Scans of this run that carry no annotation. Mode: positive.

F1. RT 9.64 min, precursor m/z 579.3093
Peak m/z = 577.3763 577.2854 576.8895 576.3777 575.8887 575.7836 562.2858 561.3912 561.2830 549.2621 533.2567 532.2391 523.3087 521.2687 514.2643 495.2692 478.2111 477.2941 463.2371 461.2278 461.1756 460.2254 450.2288 444.8703 262.1349 252.0774 174.1054 158.9646
Relative intensity = 0.363 1.000 0.763 0.718 0.132 0.142 0.355 0.166 0.455 0.195 0.279 0.161 0.166 0.142 0.139 0.129 0.147 0.139 0.153 0.171 0.200 0.324 0.137 0.158 0.137 0.145 0.145 0.150

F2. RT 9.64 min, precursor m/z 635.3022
Peak m/z = 633.4720 620.2912 619.2886 588.2772 587.2641 573.2483 560.2706 559.2704 550.2968 549.2842 547.2855 546.2487 545.2511 533.2412 532.2489 531.2629 531.2294 504.2378 503.2422 499.2193 487.2211 486.2101 485.2305 473.2376 460.2220 459.2182 422.2563 407.2142
Relative intensity = 0.094 0.227 0.447 0.168 0.439 0.167 0.415 1.000 0.084 0.233 0.121 0.130 0.249 0.087 0.100 0.086 0.100 0.095 0.117 0.088 0.092 0.099 0.136 0.133 0.153 0.186 0.161 0.091

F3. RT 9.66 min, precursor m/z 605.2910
Peak m/z = 560.2377 559.2318 535.2763 534.2513 533.2560 532.2433 531.2371 517.2535 516.2462 515.2448 505.2506 504.2493 503.2467 500.2228 489.2489 487.2098 486.2245 485.2344 477.2262 476.2360 475.2116 472.2265 470.2108 461.2304 460.2135 459.2115 457.2442 444.2288
Relative intensity = 0.297 0.958 0.105 0.102 0.218 0.424 1.000 0.192 0.315 0.759 0.124 0.274 0.202 0.142 0.123 0.307 0.452 0.485 0.244 0.156 0.110 0.131 0.149 0.120 0.100 0.138 0.112 0.104

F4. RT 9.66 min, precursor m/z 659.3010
Peak m/z = 657.3639 642.2662 641.2704 628.2636 627.2533 615.2885 613.2617 609.2354 601.2672 600.2640 599.2549 588.2793 587.2561 585.2413 583.2679 561.2894 557.2438 539.2156 538.2343 537.2279 526.1953 521.1790 510.2216 500.2115 499.2120 484.2095 483.2030 447.2667
Relative intensity = 0.371 0.279 0.838 0.358 0.438 0.179 0.276 0.497 0.179 0.776 1.000 0.224 0.306 0.388 0.304 0.209 0.211 0.204 0.271 0.654 0.321 0.219 0.231 0.224 0.179 0.226 0.341 0.184

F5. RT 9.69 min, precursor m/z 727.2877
Peak m/z = 682.2668 681.2648 661.2838 660.2866 659.2795 653.2664 651.2548 641.2614 635.2247 628.2581 627.2561 624.2417 622.2422 621.2429 620.4647 607.2386 601.2826 600.2653 599.2616 541.2680 538.2228 537.2339 483.2078 434.1961 376.1483 327.1393 269.1121 119.0896
Relative intensity = 0.174 0.259 0.174 0.359 1.000 0.067 0.066 0.169 0.072 0.099 0.107 0.071 0.205 0.394 0.052 0.090 0.104 0.107 0.106 0.101 0.070 0.082 0.054 0.056 0.062 0.054 0.052 0.063

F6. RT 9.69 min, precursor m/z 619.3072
Peak m/z = 617.6349 617.4131 616.6495 588.2598 587.2635 573.3084 573.2500 561.2876 560.2726 559.2643 554.3474 547.2663 545.2410 505.2762 503.2397 500.2311 487.2966 487.2526 487.2219 485.2324 484.2317 476.2303 460.2227 431.2165 408.2152 342.3125 325.1704 214.0826
Relative intensity = 0.242 0.309 0.237 0.546 0.737 0.289 0.242 0.289 0.722 1.000 0.237 0.258 0.423 0.253 0.258 0.227 0.227 0.278 0.423 0.464 0.227 0.294 0.237 0.273 0.237 0.309 0.232 0.253

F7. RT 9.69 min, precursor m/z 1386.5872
Peak m/z = 1340.5565 1339.5660 705.2686 704.4035 704.2572 703.2409 682.2708 681.2743 675.2829 672.2304 661.2897 660.2814 659.2850 653.2327 652.2578 649.2576 645.2321 644.2267 643.2289 639.3328 637.2961 636.8403 630.2080 629.2842 621.2411 307.1877 227.1298 123.0516
Relative intensity = 0.079 0.083 0.079 0.076 0.278 0.857 0.112 0.156 0.082 0.100 0.179 0.214 1.000 0.080 0.113 0.086 0.086 0.226 0.710 0.077 0.179 0.083 0.110 0.089 0.144 0.091 0.079 0.077

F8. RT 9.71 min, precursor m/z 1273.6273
Peak m/z = 640.3121 639.3068 638.3058 637.3030 620.2928 619.2915 559.2710
Relative intensity = 0.026 0.096 0.438 1.000 0.087 0.185 0.024

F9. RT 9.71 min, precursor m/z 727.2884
Peak m/z = 725.5032 724.4241 682.2684 681.2709 662.2891 661.2986 660.2897 659.2872 652.2445 641.2728 627.2591 622.2521 621.2480 613.2342 609.2574 607.2236 601.2595 600.2657 599.2651 585.2779 563.2368 552.9583 537.2333 509.3684 482.2036 444.2091 320.9696 157.0992
Relative intensity = 0.094 0.068 0.153 0.339 0.088 0.128 0.626 1.000 0.084 0.115 0.113 0.295 0.438 0.068 0.066 0.153 0.066 0.088 0.088 0.095 0.076 0.073 0.142 0.068 0.067 0.068 0.072 0.067

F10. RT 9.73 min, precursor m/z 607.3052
Peak m/z = 605.5019 605.2800 605.1984 599.2764 582.2993 578.2371 576.8680 549.2754 548.2784 547.2698 539.9179 534.2562 520.2392 516.2244 499.2221 472.8951 461.2296 433.2520 404.9383 400.1446 394.4583 371.2261 355.1893 277.1742 263.1241 246.1338 155.1105 129.9858
Relative intensity = 0.591 0.774 0.314 0.283 0.321 0.327 0.283 0.422 0.749 1.000 0.302 0.327 0.434 0.289 0.314 0.321 0.422 0.308 0.296 0.302 0.308 0.314 0.277 0.352 0.289 0.308 0.283 0.277

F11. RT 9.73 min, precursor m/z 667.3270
Peak m/z = 665.4323 665.3310 664.6605 647.6182 624.3224 623.3250 609.2919 596.2792 594.2880 580.2321 575.2780 550.2680 549.2811 548.1543 522.2951 521.2767 503.2526 467.2404 451.2136 422.2367 341.2720 283.2651 262.2574 254.1792 193.0954 180.1767 177.1559 169.0708
Relative intensity = 0.566 0.374 0.482 0.283 0.898 1.000 0.337 0.283 0.409 0.277 0.295 0.452 0.934 0.277 0.404 0.379 0.343 0.367 0.289 0.331 0.331 0.271 0.307 0.301 0.277 0.289 0.301 0.379

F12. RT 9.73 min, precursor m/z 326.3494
Peak m/z = 324.2352 324.1921 284.2839 279.2016 256.3055 256.2604 183.0965 100.0789
Relative intensity = 0.528 1.000 0.514 0.728 0.514 0.586 0.557 0.586

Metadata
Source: Cyanobacteria
Instrument: maXis
Study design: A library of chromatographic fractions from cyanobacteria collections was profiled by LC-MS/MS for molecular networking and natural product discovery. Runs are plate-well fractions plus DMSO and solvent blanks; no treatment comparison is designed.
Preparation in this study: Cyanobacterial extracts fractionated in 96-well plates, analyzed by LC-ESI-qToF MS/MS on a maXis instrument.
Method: LC-ESI-qToF MS/MS, maXis
Title: Cyanobacteria
